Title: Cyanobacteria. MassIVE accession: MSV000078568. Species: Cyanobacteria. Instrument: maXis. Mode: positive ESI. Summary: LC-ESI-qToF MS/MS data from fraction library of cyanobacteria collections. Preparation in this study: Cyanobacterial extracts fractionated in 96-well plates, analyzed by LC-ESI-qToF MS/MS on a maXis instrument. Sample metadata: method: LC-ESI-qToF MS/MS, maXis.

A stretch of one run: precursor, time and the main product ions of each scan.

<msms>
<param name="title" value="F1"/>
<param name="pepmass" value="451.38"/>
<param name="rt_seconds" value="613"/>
<mzs>113.10 135.05 148.98 158.96 170.08 259.03 264.16 269.86 313.18 314.86 348.32 360.30 362.92 412.40 413.27 413.43 414.27 414.85 420.30 420.89 448.86 451.38 451.69</mzs>
<intensities>2.20 2.15 2.37 2.37 2.26 3.14 2.15 2.20 3.69 2.26 2.37 2.64 2.31 1.98 13.77 2.92 3.58 2.37 2.87 2.26 2.20 100.00 2.09</intensities>
</msms>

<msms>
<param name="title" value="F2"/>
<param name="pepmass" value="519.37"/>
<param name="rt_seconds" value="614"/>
<mzs>133.89 176.93 182.19 226.35 226.94 270.28 270.31 317.92 339.25 386.36 386.86 407.78 451.37 452.38 485.38 488.85 505.55 516.55 517.38 517.54 517.85 519.33</mzs>
<intensities>21.12 15.52 17.24 16.38 15.09 17.24 37.50 15.94 15.94 16.38 16.81 21.12 100.00 23.28 20.26 21.56 19.40 10.35 31.47 24.13 21.98 18.10</intensities>
</msms>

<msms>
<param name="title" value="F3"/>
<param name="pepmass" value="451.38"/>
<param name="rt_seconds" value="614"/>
<mzs>117.96 206.15 226.96 261.04 268.87 313.00 317.14 362.84 381.09 381.30 391.27 408.42 409.16 409.22 413.26 414.11 420.22 427.19 430.85 435.44 440.18 449.23 449.44 451.06 451.21 451.30 451.38 451.47</mzs>
<intensities>2.64 2.51 2.64 2.31 3.89 2.38 2.57 2.77 2.90 2.97 3.10 2.51 3.23 3.04 4.49 3.17 2.57 2.57 2.97 3.04 2.84 2.64 3.37 2.38 2.44 2.38 100.00 2.90</intensities>
</msms>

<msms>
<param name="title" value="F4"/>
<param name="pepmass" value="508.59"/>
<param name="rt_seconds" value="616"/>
<mzs>146.11 152.81 155.92 184.89 216.90 226.95 257.31 268.31 270.31 271.31 284.29 284.33 306.90 327.18 373.83 388.84 420.82 439.17 441.14 463.08 464.51 465.52 470.48 506.42 506.57 508.58 508.69 508.79</mzs>
<intensities>2.52 1.97 2.14 2.58 2.08 4.61 2.63 1.92 1.48 2.52 2.25 1.81 4.33 2.91 2.74 2.14 2.08 2.25 2.85 2.30 2.08 3.51 2.14 1.97 1.48 100.00 3.02 3.29</intensities>
</msms>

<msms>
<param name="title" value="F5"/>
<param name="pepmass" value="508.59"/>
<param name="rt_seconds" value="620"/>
<mzs>113.85 114.14 184.90 226.95 240.90 270.31 306.89 320.86 338.94 371.15 391.26 414.77 424.24 464.52 471.12 476.80 485.63 491.80 504.54 505.31 506.40 506.57 508.31 508.58 508.65 508.70 508.76 508.89</mzs>
<intensities>0.95 1.00 1.09 2.81 0.98 0.91 1.51 0.98 0.98 1.33 1.21 1.98 1.33 1.42 1.09 0.98 1.02 1.49 1.02 0.93 1.19 2.05 1.72 100.00 1.81 1.02 0.93 1.00</intensities>
</msms>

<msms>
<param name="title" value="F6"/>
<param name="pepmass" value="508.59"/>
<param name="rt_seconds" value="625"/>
<mzs>226.95 256.30 257.30 268.30 270.32 288.92 295.21 302.94 306.89 306.93 362.95 372.20 428.67 434.90 440.10 442.86 463.02 468.99 478.73 486.74 489.79 492.54 493.51 505.03 506.56 508.30 508.58 508.66</mzs>
<intensities>1.04 2.83 1.19 0.94 1.01 1.19 1.09 1.04 1.49 0.99 1.31 1.67 1.14 1.31 1.29 0.94 1.16 0.96 0.96 0.99 1.16 0.96 1.19 1.06 1.90 1.01 100.00 1.64</intensities>
</msms>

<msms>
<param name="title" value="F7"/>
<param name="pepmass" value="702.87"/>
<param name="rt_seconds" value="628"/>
<mzs>158.96 226.95 235.13 242.92 270.21 294.93 343.27 362.92 364.94 374.87 430.91 431.92 487.78 495.30 496.91 498.90 525.85 537.90 562.50 566.89 567.90 570.71 615.78 635.87 699.62 700.76 702.68 702.86</mzs>
<intensities>35.60 87.35 7.12 9.97 8.54 10.32 7.47 39.33 8.90 6.94 100.00 14.94 6.76 6.76 6.94 23.49 7.29 6.76 6.94 29.88 12.10 8.36 8.01 7.12 8.18 7.12 12.10 19.40</intensities>
</msms>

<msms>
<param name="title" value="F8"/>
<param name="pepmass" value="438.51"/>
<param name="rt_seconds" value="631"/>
<mzs>169.12 186.89 235.91 270.32 301.17 362.32 371.16 372.16 390.18 397.33 435.21 436.33 436.95 438.26 438.29 438.37 438.50 438.76</mzs>
<intensities>9.91 6.73 8.04 8.97 7.48 6.73 7.67 6.54 6.73 7.29 7.67 4.86 6.54 7.29 8.04 8.41 100.00 10.10</intensities>
</msms>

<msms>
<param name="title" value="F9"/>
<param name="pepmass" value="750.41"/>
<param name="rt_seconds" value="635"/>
<mzs>226.95 685.42 693.35 694.35 709.38 710.38 711.38 712.38 713.39 714.39 750.41</mzs>
<intensities>1.24 1.09 3.62 1.81 100.00 44.90 60.21 19.87 2.47 1.24 2.74</intensities>
</msms>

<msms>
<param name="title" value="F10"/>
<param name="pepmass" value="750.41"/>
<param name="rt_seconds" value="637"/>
<mzs>226.95 693.35 694.35 709.38 710.38 711.38 712.39 713.38 750.41</mzs>
<intensities>1.14 2.30 1.08 100.00 46.66 52.39 13.71 3.32 2.71</intensities>
</msms>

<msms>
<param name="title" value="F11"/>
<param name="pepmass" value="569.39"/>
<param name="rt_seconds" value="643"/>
<mzs>158.96 159.97 216.92 226.95 227.95 235.13 253.27 288.92 294.94 295.96 306.91 362.93 363.94 398.81 430.91 432.92 437.20 456.84 457.25 458.24 474.47 498.95 502.51 540.33 540.38 556.86 569.38 569.65</mzs>
<intensities>19.60 3.73 4.26 47.39 6.57 8.61 3.81 3.46 14.01 4.79 3.73 33.11 4.26 3.99 35.84 4.79 3.46 3.73 5.15 4.17 3.73 4.35 3.64 5.23 4.17 3.55 100.00 3.64</intensities>
</msms>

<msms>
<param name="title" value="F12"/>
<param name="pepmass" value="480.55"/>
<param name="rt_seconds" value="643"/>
<mzs>119.23 144.15 226.95 230.92 235.13 244.28 256.26 276.87 277.18 312.33 313.16 315.80 324.32 339.03 370.33 395.00 430.87 439.13 441.30 442.30 476.40 478.34 480.23 480.55 480.72</mzs>
<intensities>4.72 3.50 4.02 3.85 3.58 3.50 6.64 3.85 3.58 4.02 3.23 3.41 3.06 3.41 2.19 3.06 3.23 3.85 8.22 5.42 3.32 3.15 3.23 100.00 6.29</intensities>
</msms>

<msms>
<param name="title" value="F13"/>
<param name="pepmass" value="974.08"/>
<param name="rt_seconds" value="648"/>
<mzs>158.97 226.95 227.95 294.94 295.94 336.92 362.93 425.21 430.91 443.10 443.29 469.91 480.55 494.35 494.56 495.57 496.57 498.91 508.58 529.44 566.88 611.70 634.87 702.86 770.85 840.55 846.25 970.48</mzs>
<intensities>10.64 68.07 7.45 7.62 8.33 7.27 20.39 8.86 9.05 7.62 7.27 7.80 12.23 7.27 100.00 18.44 10.46 7.45 11.17 8.51 11.17 10.11 8.15 10.64 11.17 7.62 7.45 12.23</intensities>
</msms>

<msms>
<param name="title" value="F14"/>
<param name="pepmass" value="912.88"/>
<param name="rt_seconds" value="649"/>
<mzs>158.96 222.09 226.95 242.93 268.96 279.08 294.93 306.91 338.93 378.91 386.27 406.29 437.18 438.50 439.51 448.40 480.55 493.43 494.56 495.57 496.57 497.57 546.43 673.44 706.90 762.31 792.92 843.74</mzs>
<intensities>14.76 7.98 15.62 11.29 7.12 7.29 6.60 7.46 7.29 8.51 8.33 8.86 6.60 17.19 10.42 6.60 6.77 9.55 100.00 49.66 9.72 7.64 6.77 7.29 7.64 6.95 6.60 7.12</intensities>
</msms>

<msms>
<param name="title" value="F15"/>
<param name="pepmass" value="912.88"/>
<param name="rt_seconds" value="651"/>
<mzs>140.96 202.65 216.92 226.95 294.94 301.17 336.92 362.92 430.91 430.98 437.14 438.50 439.50 483.15 494.57 495.57 496.27 496.58 529.02 542.77 624.82 638.87 660.81 779.57 780.52 824.68 826.24 912.60</mzs>
<intensities>7.63 9.78 6.96 32.84 8.62 6.63 7.96 11.11 6.96 9.29 8.62 26.71 10.78 7.46 100.00 30.00 6.63 9.78 8.46 8.95 6.80 6.96 7.13 7.30 7.30 6.80 6.63 9.95</intensities>
</msms>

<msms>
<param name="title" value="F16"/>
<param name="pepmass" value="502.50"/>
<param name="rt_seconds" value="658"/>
<mzs>112.98 158.96 184.89 226.95 227.95 228.96 230.93 249.03 252.88 253.89 296.86 301.17 320.86 362.92 366.90 386.85 388.86 389.86 404.79 434.17 437.15 441.73 475.32 480.83 499.79 500.51 500.65 502.50</mzs>
<intensities>2.26 3.64 5.54 12.20 4.15 2.31 2.05 2.10 2.36 2.26 2.20 2.92 8.92 2.36 2.15 2.87 6.05 3.49 2.15 2.26 3.43 2.41 2.92 2.15 2.56 8.76 2.20 100.00</intensities>
</msms>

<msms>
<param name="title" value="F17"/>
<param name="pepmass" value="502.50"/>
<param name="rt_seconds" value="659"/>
<mzs>158.96 162.94 184.89 219.18 226.95 227.95 228.96 246.12 252.25 295.95 296.95 305.94 320.86 321.86 363.94 388.85 409.23 433.07 434.89 438.90 446.10 456.83 467.29 499.29 500.48 500.52 502.39 502.49</mzs>
<intensities>2.21 1.98 4.98 2.03 10.51 4.43 3.37 2.08 1.98 1.94 1.98 2.21 6.68 2.12 2.72 6.77 2.81 2.12 2.54 2.54 1.94 2.31 2.58 2.58 2.40 2.44 2.77 100.00</intensities>
</msms>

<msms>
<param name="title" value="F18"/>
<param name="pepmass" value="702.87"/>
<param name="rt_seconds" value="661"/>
<mzs>158.96 159.97 184.08 207.95 226.95 227.97 290.11 294.92 294.95 348.83 362.93 362.98 363.93 430.91 441.31 498.90 501.09 521.14 522.62 532.59 566.89 567.91 569.39 614.78 630.52 634.87 665.93 702.68</mzs>
<intensities>33.25 9.38 27.71 9.59 78.91 8.31 8.31 11.94 10.88 8.95 35.18 12.15 8.31 100.00 10.24 34.11 8.10 10.24 9.17 10.45 25.17 12.37 14.28 11.51 9.38 8.31 8.10 8.31</intensities>
</msms>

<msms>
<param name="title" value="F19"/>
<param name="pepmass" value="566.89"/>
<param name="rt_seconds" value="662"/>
<mzs>158.96 159.97 178.99 226.25 226.95 227.96 284.29 294.94 294.98 296.34 297.33 340.32 362.92 363.93 364.93 388.84 430.92 432.94 433.92 447.91 464.52 498.91 506.22 506.56 564.61 566.62</mzs>
<intensities>41.85 9.82 9.04 7.66 100.00 7.07 8.64 13.95 8.06 5.89 8.64 8.06 64.06 6.09 6.29 9.82 52.64 7.46 8.25 8.64 7.46 7.46 7.27 8.45 13.95 12.38</intensities>
</msms>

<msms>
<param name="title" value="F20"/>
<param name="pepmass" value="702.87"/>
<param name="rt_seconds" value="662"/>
<mzs>113.00 158.96 195.12 216.92 222.15 226.95 249.10 279.22 291.16 336.85 341.21 346.19 356.21 362.92 364.92 430.91 430.99 431.92 434.89 438.50 441.29 495.96 498.90 499.16 566.89 601.79 634.87 702.80</mzs>
<intensities>6.99 43.73 7.89 6.81 6.99 100.00 6.81 6.81 9.50 8.06 9.14 7.17 8.78 43.36 8.42 76.17 8.25 16.31 6.63 7.17 6.63 7.71 18.46 7.53 16.66 8.25 12.37 11.83</intensities>
</msms>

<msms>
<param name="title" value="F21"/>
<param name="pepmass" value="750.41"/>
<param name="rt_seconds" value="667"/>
<mzs>210.96 226.95 231.92 238.91 245.94 251.99 362.92 378.90 441.27 447.13 447.91 456.83 457.26 545.40 550.84 693.34 694.34 695.34 696.35 709.38 709.78 710.38 711.38 712.38 713.39 713.48 713.91 750.40</mzs>
<intensities>2.34 4.80 2.40 2.52 2.58 3.06 4.08 2.34 2.64 2.76 2.64 2.70 2.88 2.58 2.52 6.67 2.88 2.52 4.02 100.00 3.12 20.17 49.17 19.03 3.42 3.00 2.40 2.94</intensities>
</msms>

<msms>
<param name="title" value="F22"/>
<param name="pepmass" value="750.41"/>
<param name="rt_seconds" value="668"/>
<mzs>215.11 221.11 226.95 228.96 300.92 323.01 362.93 398.87 430.91 445.28 447.91 448.17 494.57 572.25 635.79 656.31 693.34 695.34 697.34 709.38 709.48 709.53 710.38 711.38 712.38 713.39 746.85 747.85</mzs>
<intensities>4.58 3.76 10.06 3.68 4.82 4.58 4.33 3.84 6.13 4.82 6.71 3.92 7.20 4.58 4.17 4.42 9.56 3.60 3.76 100.00 4.50 5.48 41.04 56.25 24.37 5.64 5.56 6.87</intensities>
</msms>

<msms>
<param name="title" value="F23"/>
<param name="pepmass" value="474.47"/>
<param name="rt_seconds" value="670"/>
<mzs>158.97 172.11 200.95 226.95 235.13 302.27 320.88 336.93 397.15 458.43 467.53 471.10 471.33 472.11 472.33 472.49 474.10 474.29 474.34 474.47</mzs>
<intensities>6.60 8.99 8.26 6.97 8.26 7.53 10.64 8.44 6.97 7.15 7.34 5.32 6.60 13.02 9.72 15.23 7.15 5.14 8.99 100.00</intensities>
</msms>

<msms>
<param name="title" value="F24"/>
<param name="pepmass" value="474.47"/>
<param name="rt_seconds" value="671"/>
<mzs>116.05 133.98 135.00 135.06 172.12 200.95 205.10 216.94 226.95 241.29 256.06 306.90 336.93 340.96 363.84 408.80 458.15 470.17 471.12 471.32 472.34 472.49 474.10 474.19 474.31 474.47 474.61 474.82</mzs>
<intensities>3.00 4.11 3.32 4.35 3.56 9.33 4.03 3.08 3.24 4.43 3.00 3.08 3.08 3.71 3.16 3.64 3.32 4.19 5.37 10.99 4.51 12.33 5.69 3.48 3.79 100.00 4.27 6.32</intensities>
</msms>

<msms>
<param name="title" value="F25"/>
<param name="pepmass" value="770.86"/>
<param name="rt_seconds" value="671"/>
<mzs>148.72 158.96 159.97 226.95 227.95 227.99 294.94 362.93 398.91 430.91 431.90 495.86 498.90 500.90 524.83 561.49 566.89 567.02 567.89 595.38 634.88 641.80 695.77 702.85 703.85 727.01 745.68 757.65</mzs>
<intensities>7.41 13.33 10.00 100.00 7.59 7.97 8.52 27.03 9.08 40.55 7.78 7.78 46.66 7.59 8.33 8.33 21.30 8.52 10.74 11.48 22.60 8.33 8.15 9.44 9.63 7.78 7.97 8.70</intensities>
</msms>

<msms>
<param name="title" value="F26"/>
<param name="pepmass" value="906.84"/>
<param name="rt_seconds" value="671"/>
<mzs>91.98 158.74 226.95 227.96 243.94 286.99 294.94 301.18 362.93 415.14 430.91 452.49 453.48 453.53 481.54 494.56 498.90 566.89 567.91 606.83 634.88 635.87 637.34 702.86 703.88 770.85 813.27 838.83</mzs>
<intensities>8.97 10.52 100.00 8.11 7.76 9.14 7.24 8.97 20.69 7.59 15.34 13.45 9.66 7.07 7.42 20.18 21.56 23.96 10.17 7.07 15.17 7.07 7.07 17.07 12.41 19.65 7.59 12.93</intensities>
</msms>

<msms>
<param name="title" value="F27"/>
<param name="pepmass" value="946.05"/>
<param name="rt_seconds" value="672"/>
<mzs>90.97 158.96 226.95 244.93 268.95 338.37 344.29 362.92 421.68 430.91 438.50 453.20 489.07 490.80 493.50 494.56 494.62 494.66 495.57 496.57 540.90 566.89 663.45 677.88 752.09 786.76 847.69 856.66</mzs>
<intensities>7.45 13.12 24.79 7.62 8.59 9.08 6.97 6.65 9.89 6.65 7.13 7.29 6.97 6.81 8.43 100.00 7.29 7.62 48.14 9.56 7.29 7.94 6.97 6.65 8.26 7.45 8.26 7.13</intensities>
</msms>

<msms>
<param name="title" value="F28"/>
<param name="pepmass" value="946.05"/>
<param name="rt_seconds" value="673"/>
<mzs>216.92 226.95 243.30 283.97 294.94 415.76 430.92 479.04 494.56 494.66 495.56 495.65 496.57 496.62 497.44 504.92 536.86 607.40 650.79 660.63 676.87 793.80 811.64 828.76 844.77 880.71 884.70 943.78</mzs>
<intensities>6.31 20.54 7.77 7.60 11.00 6.63 15.21 7.45 100.00 6.31 47.09 6.79 12.78 7.77 11.81 6.79 6.47 7.77 6.79 6.96 10.19 6.47 6.79 6.79 9.71 7.12 6.63 6.79</intensities>
</msms>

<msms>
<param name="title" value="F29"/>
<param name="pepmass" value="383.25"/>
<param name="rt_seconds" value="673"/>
<mzs>81.32 103.96 104.97 124.98 132.96 147.02 161.04 178.05 187.05 189.07 197.12 219.10 236.09 244.10 245.14 247.14 259.15 261.14 287.19 315.21 316.21 317.21 342.22 343.22 344.22 345.22 383.25 383.28</mzs>
<intensities>5.54 5.79 5.28 6.16 5.79 6.92 5.54 5.41 5.41 7.80 6.67 10.82 6.29 9.31 5.79 7.80 10.44 5.28 5.28 11.95 6.29 11.32 100.00 23.02 41.14 8.43 12.71 10.31</intensities>
</msms>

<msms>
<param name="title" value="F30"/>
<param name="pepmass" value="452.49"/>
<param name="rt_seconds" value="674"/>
<mzs>102.09 158.96 172.11 175.96 201.21 226.95 228.23 229.23 238.25 256.26 258.29 260.03 261.02 300.32 314.98 318.87 318.96 339.30 370.81 381.31 385.17 387.13 409.23 413.26 452.48 452.51 452.62 452.69</mzs>
<intensities>2.73 2.50 2.33 2.62 2.50 2.67 8.26 4.88 2.44 5.12 2.62 2.73 2.67 2.96 2.91 2.67 2.38 3.14 3.84 3.55 2.44 2.96 2.33 2.38 100.00 65.62 4.24 2.73</intensities>
</msms>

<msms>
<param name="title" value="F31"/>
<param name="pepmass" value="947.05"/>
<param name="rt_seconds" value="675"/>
<mzs>88.53 146.98 226.95 240.90 268.96 270.31 280.16 336.93 367.23 430.91 477.11 492.54 494.56 494.65 494.79 495.57 496.57 508.57 583.89 610.92 613.47 676.85 733.81 782.02 834.81 851.72 877.73 944.82</mzs>
<intensities>8.47 8.90 28.39 8.47 9.32 8.26 9.95 8.90 8.26 11.02 8.90 8.47 100.00 8.26 8.47 60.16 14.83 8.90 8.47 9.11 8.26 8.69 10.38 9.53 9.75 9.32 9.11 9.32</intensities>
</msms>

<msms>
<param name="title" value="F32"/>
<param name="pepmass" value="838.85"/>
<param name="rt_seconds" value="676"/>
<mzs>67.40 158.96 170.02 175.22 226.95 227.96 229.08 243.94 270.95 285.11 299.00 301.17 362.92 404.93 430.91 432.92 441.30 479.03 498.91 566.88 634.87 702.87 702.95 703.85 704.87 770.83 836.50 838.64</mzs>
<intensities>9.42 9.16 6.70 6.01 100.00 8.33 5.60 6.01 6.15 6.15 5.60 5.87 13.53 6.01 39.06 5.74 6.70 5.74 9.56 28.96 23.23 9.01 6.42 9.42 6.83 11.34 6.70 6.70</intensities>
</msms>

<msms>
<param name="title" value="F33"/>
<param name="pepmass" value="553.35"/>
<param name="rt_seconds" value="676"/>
<mzs>223.09 226.95 254.27 282.31 285.81 291.10 338.40 362.92 376.93 427.32 441.21 441.30 442.21 495.56 496.54 497.28 498.28 499.29 508.55 550.38 550.62 551.51 551.62 551.69 553.03 553.33 553.57 553.61</mzs>
<intensities>2.98 2.82 3.86 2.82 3.70 4.27 4.11 3.46 2.82 3.38 12.08 3.22 5.40 3.14 3.06 100.00 38.72 4.27 3.22 2.90 7.41 2.90 8.53 2.90 3.62 3.46 2.90 4.19</intensities>
</msms>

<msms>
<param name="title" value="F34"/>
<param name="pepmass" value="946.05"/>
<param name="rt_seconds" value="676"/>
<mzs>226.95 284.27 284.91 350.83 388.85 402.91 421.84 430.92 431.92 442.79 489.95 494.56 494.65 495.57 495.63 496.58 536.82 564.92 574.14 591.05 664.45 691.08 813.89 831.76 866.73 875.24 889.73 901.78</mzs>
<intensities>37.01 8.25 7.85 9.25 9.25 8.05 8.05 15.49 7.85 9.86 8.25 92.33 8.05 100.00 8.05 7.85 8.25 8.85 10.46 8.65 8.45 8.25 8.25 10.26 8.25 9.05 9.05 10.06</intensities>
</msms>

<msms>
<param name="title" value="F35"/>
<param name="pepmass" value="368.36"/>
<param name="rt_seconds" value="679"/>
<mzs>84.10 135.05 136.51 146.98 184.89 193.25 225.07 244.87 249.67 252.64 252.88 282.31 283.28 283.32 308.33 309.33 310.44 312.32 313.31 320.87 324.33 326.34 327.34 339.21 350.35 368.29 368.35 368.42</mzs>
<intensities>2.45 1.96 2.65 2.11 2.06 2.35 2.11 2.35 2.11 1.91 2.11 66.89 2.40 12.66 11.13 2.01 3.14 2.80 1.91 2.45 3.34 32.42 7.01 2.06 1.91 2.35 100.00 2.26</intensities>
</msms>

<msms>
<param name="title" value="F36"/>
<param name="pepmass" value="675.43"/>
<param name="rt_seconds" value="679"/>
<mzs>144.93 216.91 226.95 227.97 230.93 269.96 294.93 325.13 332.88 334.84 336.12 336.92 377.06 388.03 409.87 419.32 453.19 480.84 500.95 540.90 557.53 611.52 644.40 671.61 673.52 673.57 675.42 675.68</mzs>
<intensities>10.88 7.74 8.37 11.30 8.16 8.79 7.53 10.88 7.95 7.53 10.88 13.60 7.95 9.41 8.16 8.37 9.63 8.58 8.58 8.37 8.16 8.37 7.74 7.95 12.76 8.37 100.00 8.58</intensities>
</msms>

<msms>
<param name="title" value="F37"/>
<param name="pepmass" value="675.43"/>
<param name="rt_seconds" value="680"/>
<mzs>109.10 136.95 146.11 158.96 184.89 226.95 246.90 264.94 268.85 311.95 362.92 379.95 405.93 438.50 495.57 540.88 590.37 592.35 604.52 608.90 609.93 634.86 642.40 672.55 673.64 675.42 675.55 675.65</mzs>
<intensities>4.65 5.90 11.00 8.84 4.88 27.10 4.88 5.67 4.99 4.53 5.44 4.42 5.10 4.99 4.53 6.69 5.33 4.53 4.53 4.53 4.53 5.44 5.22 4.65 5.10 100.00 5.10 4.53</intensities>
</msms>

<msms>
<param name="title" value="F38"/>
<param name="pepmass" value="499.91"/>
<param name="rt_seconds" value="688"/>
<mzs>148.52 158.96 185.88 226.95 227.22 227.96 279.11 280.12 294.94 307.11 320.87 324.36 331.97 362.92 363.93 364.93 365.10 371.16 388.85 389.84 494.67 496.57 496.83 497.57 498.33</mzs>
<intensities>5.55 32.15 4.68 100.00 5.26 22.66 6.14 5.70 17.40 5.12 5.26 7.60 6.29 15.36 5.85 6.14 5.12 5.12 4.68 5.99 5.12 37.87 5.99 7.75 6.43</intensities>
</msms>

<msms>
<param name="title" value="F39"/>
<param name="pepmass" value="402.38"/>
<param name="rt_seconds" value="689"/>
<mzs>57.06 106.07 109.94 119.08 131.01 132.07 135.08 150.09 157.11 221.36 221.98 269.86 283.26 301.14 305.18 360.33 362.34 369.93 383.36 399.20 399.30 400.21 400.26 402.24 402.30 402.37</mzs>
<intensities>3.21 3.06 2.83 3.37 2.68 2.68 4.13 25.56 3.37 2.75 3.37 2.75 3.44 3.37 2.75 3.29 3.67 3.52 3.14 2.68 3.90 5.74 3.06 3.67 3.44 100.00</intensities>
</msms>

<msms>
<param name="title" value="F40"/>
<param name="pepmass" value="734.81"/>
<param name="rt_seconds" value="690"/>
<mzs>158.96 207.09 226.95 227.95 228.95 230.98 252.88 254.88 264.93 293.14 294.94 352.84 362.92 389.32 430.91 431.90 434.26 458.20 498.89 502.88 521.45 577.32 617.04 702.87 731.48 731.66 732.48 732.82</mzs>
<intensities>12.04 10.53 100.00 9.89 11.61 9.89 9.03 9.46 10.53 8.60 13.77 10.11 16.99 8.39 51.42 11.40 8.17 9.03 20.64 8.82 8.39 9.25 8.39 8.82 10.32 9.46 8.60 13.33</intensities>
</msms>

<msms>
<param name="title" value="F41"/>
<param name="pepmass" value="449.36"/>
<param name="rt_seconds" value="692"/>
<mzs>81.59 153.87 175.96 180.98 226.95 228.26 234.87 256.29 259.03 261.01 267.13 270.32 295.12 339.16 414.38 449.14 449.36</mzs>
<intensities>4.80 5.66 6.40 4.31 5.17 4.31 4.92 10.95 5.17 4.18 4.55 5.54 4.92 5.54 4.80 5.91 100.00</intensities>
</msms>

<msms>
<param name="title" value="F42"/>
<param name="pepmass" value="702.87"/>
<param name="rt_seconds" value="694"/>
<mzs>125.00 158.89 158.96 215.69 226.95 227.96 228.95 229.08 278.93 320.02 362.92 362.97 363.93 430.91 431.91 462.82 498.90 499.90 516.77 527.85 566.89 583.15 608.88 616.54 626.79 633.41 634.88 698.96</mzs>
<intensities>6.43 6.58 42.11 5.70 100.00 8.48 5.85 7.17 6.87 8.33 34.79 10.96 8.48 54.39 15.50 6.73 33.18 9.50 6.14 6.43 17.40 6.58 5.85 6.73 6.29 5.85 7.60 6.43</intensities>
</msms>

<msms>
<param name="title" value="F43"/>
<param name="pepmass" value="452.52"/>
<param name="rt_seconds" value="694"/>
<mzs>178.98 199.10 226.95 257.27 449.36 450.37 452.41 452.52</mzs>
<intensities>6.56 6.10 4.27 5.94 7.62 13.72 5.49 100.00</intensities>
</msms>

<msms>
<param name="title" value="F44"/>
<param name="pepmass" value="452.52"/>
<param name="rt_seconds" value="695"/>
<mzs>138.05 180.98 183.01 208.94 216.92 226.25 226.95 242.29 259.02 261.03 291.19 300.33 320.86 353.28 364.71 372.20 383.15 430.79 430.91 436.09 449.35 450.24 450.46 452.34 452.47 452.52 452.62 452.80</mzs>
<intensities>4.50 5.12 6.75 4.38 6.12 4.75 5.50 8.00 5.37 5.12 4.75 6.62 6.25 4.63 5.12 5.62 4.38 4.50 4.87 5.00 4.87 5.12 4.63 4.63 4.87 100.00 5.50 4.50</intensities>
</msms>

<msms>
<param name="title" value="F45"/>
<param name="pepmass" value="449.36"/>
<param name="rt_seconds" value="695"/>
<mzs>123.12 178.99 188.98 191.00 226.95 235.13 243.29 259.01 261.03 298.30 303.15 370.82 376.20 381.29 407.36 447.29 449.29 449.36 449.44</mzs>
<intensities>33.33 27.66 25.54 28.37 42.55 37.60 28.37 26.95 29.79 29.08 31.20 35.45 41.14 39.72 36.18 31.20 19.86 100.00 24.11</intensities>
</msms>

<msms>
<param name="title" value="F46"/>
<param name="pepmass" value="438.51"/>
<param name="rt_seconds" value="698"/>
<mzs>158.96 185.89 214.22 214.25 221.11 240.26 242.28 243.09 262.90 284.28 301.17 371.16 436.05 438.50</mzs>
<intensities>3.14 2.90 2.90 3.22 3.14 4.02 3.38 3.62 2.90 3.30 3.62 5.23 2.98 100.00</intensities>
</msms>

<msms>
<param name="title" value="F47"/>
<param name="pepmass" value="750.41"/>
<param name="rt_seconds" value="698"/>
<mzs>158.97 197.12 226.95 268.97 320.86 362.93 411.78 430.90 494.57 509.58 517.28 521.22 524.83 653.31 683.17 693.33 706.38 709.38 710.14 710.38 711.38 712.39 713.39 731.77 745.84 746.83 747.85 750.40</mzs>
<intensities>14.26 6.88 25.34 9.90 6.21 10.74 7.55 6.38 11.91 7.21 7.72 10.91 8.89 8.39 6.88 15.60 7.39 100.00 7.05 44.97 63.23 24.33 6.88 7.55 7.39 9.23 13.59 6.38</intensities>
</msms>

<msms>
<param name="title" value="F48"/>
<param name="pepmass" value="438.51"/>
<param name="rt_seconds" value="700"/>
<mzs>91.41 158.96 215.04 242.93 253.87 271.31 285.29 286.30 301.18 302.18 303.16 371.17 436.41 438.22 438.27 438.50</mzs>
<intensities>3.20 2.96 3.43 3.51 2.89 2.81 3.20 3.35 2.73 3.20 3.59 4.21 2.96 3.20 3.98 100.00</intensities>
</msms>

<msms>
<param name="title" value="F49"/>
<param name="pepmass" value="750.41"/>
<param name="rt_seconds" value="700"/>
<mzs>135.00 158.96 176.96 226.95 242.93 294.93 329.24 362.93 430.92 447.90 468.29 494.57 544.77 554.79 655.30 659.46 686.45 687.49 693.33 703.87 709.38 710.38 711.37 712.37 713.37 746.85 747.85 748.67</mzs>
<intensities>9.03 8.32 7.79 27.78 8.50 7.61 8.14 9.03 8.67 8.32 7.79 7.79 7.97 8.14 7.61 7.43 9.38 8.32 15.39 7.61 100.00 47.07 64.79 18.41 7.43 14.33 16.64 9.03</intensities>
</msms>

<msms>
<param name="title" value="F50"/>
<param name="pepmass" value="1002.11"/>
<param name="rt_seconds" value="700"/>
<mzs>158.96 226.95 306.17 320.87 324.32 362.92 388.88 430.92 431.92 437.14 454.97 467.89 494.56 495.48 495.57 496.58 522.85 566.88 582.47 592.81 624.91 815.60 867.08 870.79 881.76 899.36 937.72 1001.76</mzs>
<intensities>6.62 48.19 6.46 7.40 6.30 21.57 5.98 12.44 6.77 7.24 6.14 8.34 100.00 7.71 31.81 21.11 6.14 16.06 6.62 6.77 7.24 6.93 9.45 6.77 6.14 9.61 6.14 6.93</intensities>
</msms>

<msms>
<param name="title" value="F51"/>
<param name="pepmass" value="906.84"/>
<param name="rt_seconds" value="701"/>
<mzs>45.66 156.98 158.96 159.96 226.95 227.96 228.95 266.93 294.94 295.95 299.04 352.90 362.92 363.94 366.88 430.92 494.56 494.58 498.91 555.98 566.88 634.87 636.89 702.87 727.14 770.84 771.90 804.83</mzs>
<intensities>9.82 9.02 11.82 9.02 100.00 8.62 15.23 10.62 12.62 8.62 9.42 8.82 49.71 10.42 9.22 27.66 8.82 10.42 11.22 9.22 18.04 45.09 13.43 14.23 8.62 31.27 8.62 9.42</intensities>
</msms>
